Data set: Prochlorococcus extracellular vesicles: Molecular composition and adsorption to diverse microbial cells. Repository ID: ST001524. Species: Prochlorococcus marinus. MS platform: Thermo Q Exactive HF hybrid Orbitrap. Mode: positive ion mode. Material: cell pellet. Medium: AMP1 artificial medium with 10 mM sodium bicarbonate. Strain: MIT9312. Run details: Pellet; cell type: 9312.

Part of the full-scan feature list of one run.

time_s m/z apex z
505 176.093 2.6e5 -
505 270.279 1.3e5 -
505 240.023 7.2e4 -
505 163.075 5.7e4 -
505 336.326 5.7e4 -
506 127.073 5.4e4 -
507 98.097 5.9e4 -
508 85.040 2.5e5 -
508 317.196 2.3e5 -
508 201.039 1.0e5 -
508 138.055 8.2e4 -
508 147.076 6.0e4 -
509 224.128 2.9e5 -
509 266.075 1.5e5 -
509 292.035 1.5e5 -
509 164.082 1.1e5 -
509 319.193 8.0e4 -
509 263.074 6.8e4 -
509 258.109 6.5e4 -
509 126.103 5.8e5 -
509 117.066 5.7e5 -
509 102.067 4.3e5 -
509 130.098 4.0e5 -
509 116.082 3.2e5 -
509 144.113 1.9e5 -
509 131.081 1.8e5 -
509 89.071 1.7e5 -
509 169.108 1.6e5 -
509 99.067 1.6e5 -
509 223.094 1.6e5 -
509 158.092 1.6e5 -
509 276.196 1.6e5 -
509 235.143 1.5e5 -
509 114.103 1.3e5 -
509 129.077 1.3e5 -
509 146.093 1.2e5 -
509 153.113 1.0e5 -
509 199.119 8.2e4 -
509 172.109 7.6e4 -
509 115.050 6.5e4 -
509 153.033 6.2e4 -
509 211.119 6.0e4 -
509 175.108 5.8e4 -
509 357.928 5.5e4 -
509 304.100 5.4e4 -
510 231.116 6.1e4 -
511 177.965 8.5e4 -
511 334.043 6.0e4 -
512 262.008 2.2e5 -
512 154.072 2.2e5 -
512 180.051 1.7e5 -
512 181.059 1.1e5 -
512 303.022 9.1e4 -
512 264.005 7.3e4 -
512 393.155 6.6e4 -
512 283.037 6.3e4 -
512 183.064 6.0e4 -
512 322.066 5.9e4 -
513 190.013 1.3e5 -
513 281.040 1.3e5 -
513 140.057 7.0e4 -
513 338.998 6.6e4 -
514 174.039 4.8e5 -
514 197.078 1.3e5 -
514 215.897 8.6e4 -
514 206.104 8.4e4 -
514 236.128 6.3e4 -
515 179.962 7.8e4 -
515 213.110 7.2e4 -
515 123.117 6.5e4 -
515 215.065 5.7e4 -
517 153.054 1.8e5 -
518 153.041 1.5e5 -
518 161.033 1.4e5 -
518 292.023 8.5e4 -
518 135.030 7.8e4 -
518 110.035 6.1e4 -
518 610.184 6.0e4 -
518 219.891 5.6e4 -
519 296.882 9.7e4 -
519 214.943 5.7e4 -
521 391.285 6.9e4 -
521 296.145 5.4e4 -
522 257.074 2.0e5 -
522 217.894 1.1e5 -
522 163.030 7.2e4 -
522 202.959 6.5e4 -
522 107.049 6.2e4 -
523 203.043 9.8e4 -
523 311.068 9.0e4 -
524 294.885 1.2e5 -
524 292.888 7.7e4 -
524 277.953 6.3e4 -
524 102.034 5.8e4 -
524 235.092 2.2e5 -
524 252.119 6.2e4 -
526 103.051 1.9e5 -
526 80.948 1.6e5 -
526 217.082 7.0e4 -
527 82.946 8.5e4 -
528 202.041 6.4e4 -
529 94.546 9.7e4 -
531 270.148 8.0e4 -
531 268.044 5.8e4 -
532 202.180 5.6e5 -
532 204.028 4.1e5 -
532 194.085 3.6e5 1
532 180.088 1.4e5 -
532 104.107 1.2e5 -
532 252.144 6.6e4 -
533 285.071 8.2e4 -
534 199.070 2.3e5 -
534 205.083 7.7e4 -
535 125.035 4.8e5 -
535 139.061 2.8e5 -
535 283.974 2.7e5 -
535 277.021 2.3e5 -
535 189.052 1.2e5 -
535 483.006 7.6e4 -
535 165.993 7.1e4 -
536 165.521 3.0e5 -
536 166.626 2.8e5 -
536 279.019 2.0e5 -
536 172.080 1.4e5 -
536 113.046 1.4e5 -
536 282.601 1.3e5 -
536 399.129 1.1e5 -
537 181.083 5.8e5 -
537 207.099 5.2e5 -
537 120.056 3.1e5 -
537 97.040 3.0e5 -
537 184.083 1.7e5 -
537 518.172 1.5e5 -
537 337.145 1.5e5 -
537 94.040 1.3e5 -
537 224.019 1.0e5 -
537 393.078 9.6e4 -
537 149.046 6.4e5 -
537 125.035 5.5e5 -
537 612.412 3.2e5 1
537 377.160 3.1e5 -
537 281.977 3.1e5 -
537 213.107 2.2e5 -
537 142.061 1.8e5 -
537 716.025 1.6e5 -
537 186.038 1.3e5 -
537 142.119 1.1e5 -
537 211.181 1.1e5 -
537 394.133 1.1e5 -
537 536.165 1.1e5 -
537 307.182 1.1e5 -
537 285.971 9.4e4 -
537 714.028 8.5e4 -
537 281.023 8.2e4 -
538 137.046 3.3e5 -
538 183.075 2.7e5 -
538 260.588 8.8e4 -
538 435.106 8.7e4 -
539 107.024 3.4e5 -
539 247.079 7.8e4 -
540 276.119 1.0e5 -
540 178.072 7.6e4 -
540 239.149 5.7e4 -
541 127.050 1.8e5 -
542 720.019 1.6e5 -
542 192.138 1.6e5 -
542 194.067 8.8e4 -
542 232.118 6.4e4 -
543 110.072 6.5e5 -
543 102.128 5.5e5 -
543 156.138 1.1e5 -
543 224.051 8.2e4 -
543 165.060 7.9e4 -
543 202.959 5.9e4 -
544 119.082 4.8e5 -
544 121.975 6.3e4 -
544 193.002 5.4e4 -
545 170.092 8.0e4 -
545 345.003 6.9e4 -
546 214.099 1.7e5 -
546 213.094 1.1e5 -
546 549.064 6.0e4 -
547 479.187 2.9e5 1
547 296.882 8.2e4 -
548 722.015 9.1e4 -
548 343.006 8.6e4 -
548 757.092 7.1e4 -
548 151.087 5.9e4 -
550 179.054 6.6e4 -
551 99.092 9.4e4 -
552 202.180 4.9e5 -
552 139.050 1.4e5 -
552 167.093 9.5e4 -
552 114.103 7.7e4 -
552 134.079 6.8e4 -
552 167.154 6.8e4 -
552 759.089 5.3e4 -
553 163.123 5.8e4 -
554 380.185 1.4e5 -
554 88.076 3.7e5 -
554 718.021 1.8e5 -
554 89.071 6.4e4 -
555 87.092 6.0e5 -
556 114.559 3.3e5 -
556 160.076 7.9e4 -
556 218.103 5.8e4 -
557 201.087 1.6e5 -
558 159.076 8.2e4 -
559 218.113 1.4e5 -
559 610.184 5.6e4 -
560 258.108 2.8e5 -
560 158.092 6.1e4 -
561 152.057 4.0e5 -
561 91.055 2.3e5 -
562 284.099 4.0e5 1
562 417.185 1.2e5 -
563 84.081 5.6e4 -
568 157.097 1.9e5 -
568 158.173 6.0e4 -
569 432.173 1.9e5 1
569 436.144 6.7e4 -
570 414.162 6.5e5 1
570 238.093 6.1e5 -
570 157.170 4.4e5 -
570 220.083 5.9e4 -
572 202.180 5.0e5 -
572 491.253 2.8e5 1
572 114.103 7.4e4 -
572 134.079 6.9e4 -
573 147.076 2.0e5 -
573 232.044 1.4e5 -
575 190.107 4.7e5 1
575 176.071 1.4e5 -
575 142.120 8.4e4 -
576 210.197 6.0e4 -
576 155.069 5.6e4 -
577 126.078 5.9e4 -
577 550.562 5.5e4 -
579 234.097 6.9e4 -
580 715.564 8.1e4 -
580 121.053 6.6e4 -
580 873.572 5.5e4 -
582 101.071 4.2e5 -
584 388.182 3.7e5 -
584 708.073 1.5e5 -
584 239.037 9.4e4 -
584 213.094 8.5e4 -
584 558.051 6.9e4 -
584 101.071 4.0e5 -
584 723.052 3.2e5 -
584 339.048 2.5e5 -
584 420.550 1.3e5 -
584 500.054 1.1e5 -
584 712.568 1.0e5 -
584 367.547 5.9e4 -
585 825.063 7.6e4 -
586 821.071 1.8e5 -
586 610.055 7.1e4 -
586 554.557 6.9e4 -
586 389.186 6.8e4 -
586 555.555 6.4e4 -
586 291.038 5.5e4 -
586 327.130 5.5e4 -
587 417.555 2.0e5 -
587 119.049 1.8e5 -
587 366.169 1.0e5 -
587 218.113 6.9e4 -
587 209.981 5.8e4 -
588 165.055 5.8e5 1
588 389.056 5.1e5 -
588 85.077 4.7e5 -
588 101.071 4.0e5 -
588 872.076 3.3e5 -
588 123.044 3.1e5 -
588 147.044 1.6e5 -
588 234.041 8.2e4 -
588 761.026 6.3e4 -
588 343.041 6.0e4 -
589 445.054 2.9e5 -
589 606.062 2.6e5 -
589 418.553 2.3e5 -
589 218.102 2.1e5 -
589 819.073 2.0e5 -
589 870.080 1.4e5 -
589 611.054 1.3e5 -
589 223.108 1.2e5 -
589 364.552 1.1e5 -
589 878.068 1.1e5 -
589 713.566 1.0e5 -
589 471.557 9.7e4 -
589 421.549 8.9e4 -
589 95.050 7.5e4 -
589 156.978 6.5e4 -
589 177.087 6.1e4 -
589 121.065 5.4e4 -
590 242.223 4.4e5 1
590 143.154 1.7e5 -
590 94.546 1.4e5 -
590 205.986 1.2e5 -
590 722.052 8.3e4 -
591 224.059 1.4e5 -
591 337.050 1.3e5 -
591 88.064 6.1e4 -
592 206.102 3.8e5 -
592 823.068 1.5e5 -
592 244.093 1.3e5 -
592 443.057 8.0e4 -
592 416.556 7.7e4 -
593 551.062 6.5e5 -
593 718.058 6.0e5 -
593 658.067 6.0e5 1
593 101.071 3.7e5 -
593 556.054 3.5e5 -
593 365.550 1.1e5 -
593 553.558 8.6e4 -
593 180.138 6.9e4 -
593 502.051 6.9e4 -
593 507.045 6.5e4 -
593 879.065 5.6e4 -
593 388.117 5.4e4 -
594 609.057 3.4e5 -
594 195.010 3.0e5 -
594 505.048 2.6e5 -
594 720.056 2.5e5 -
594 419.552 2.0e5 -
594 250.128 1.6e5 -
594 366.549 1.2e5 -
594 551.560 1.1e5 -
594 714.565 1.0e5 -
594 161.128 9.4e4 -
594 173.092 8.0e4 -
594 601.069 6.8e4 -
594 313.545 6.0e4 -
595 181.038 4.3e5 -
595 289.041 2.5e5 -
595 341.044 1.6e5 -
595 877.070 1.4e5 -
595 230.047 1.2e5 -
595 449.048 1.1e5 -
595 869.080 7.3e4 -
595 241.106 7.3e4 -
595 711.569 6.9e4 -
595 415.169 6.9e4 -
595 473.553 6.8e4 -
596 552.559 1.1e5 -
596 394.048 9.3e4 -
596 815.078 7.8e4 -
596 378.133 7.3e4 -
596 363.553 7.1e4 -
596 310.550 7.0e4 -
597 395.047 6.2e5 -
597 607.060 5.6e5 1
597 198.004 5.4e5 -
597 495.063 5.4e5 -
597 605.063 5.3e5 -
597 662.061 5.1e5 -
597 550.063 4.9e5 -
597 555.056 4.7e5 -
597 874.073 3.9e5 1
597 344.041 3.5e5 -
597 603.065 2.9e5 1
597 664.058 2.6e5 -
597 447.051 2.5e5 -
597 452.045 2.1e5 -
597 397.044 2.1e5 -
597 871.078 2.1e5 -
597 817.076 1.6e5 -
597 557.052 1.3e5 -
597 392.051 1.2e5 -
597 666.055 1.1e5 -
597 312.547 9.6e4 -
597 498.057 9.5e4 -
597 548.066 7.6e4 -
597 725.048 5.8e4 -
597 180.069 5.8e4 -
597 579.560 5.7e4 -
598 196.083 5.1e5 -
598 873.075 4.0e5 -
598 656.069 3.8e5 -
598 154.980 2.3e5 1
598 549.064 1.2e5 -
598 311.548 1.1e5 -
598 654.072 9.7e4 -
598 472.555 9.1e4 -
598 179.080 5.5e4 -
598 152.983 3.0e5 -
598 207.983 1.5e5 -
598 165.064 1.3e5 -
598 168.088 9.5e4 -
598 212.020 8.3e4 -
598 214.017 6.8e4 -
598 170.994 6.3e4 -
598 180.088 5.6e4 -
599 222.099 2.6e5 -
599 156.984 2.5e5 -
599 209.987 1.8e5 -
599 189.123 1.5e5 -
600 422.185 1.4e5 -
600 211.984 1.3e5 -
600 158.981 8.3e4 -
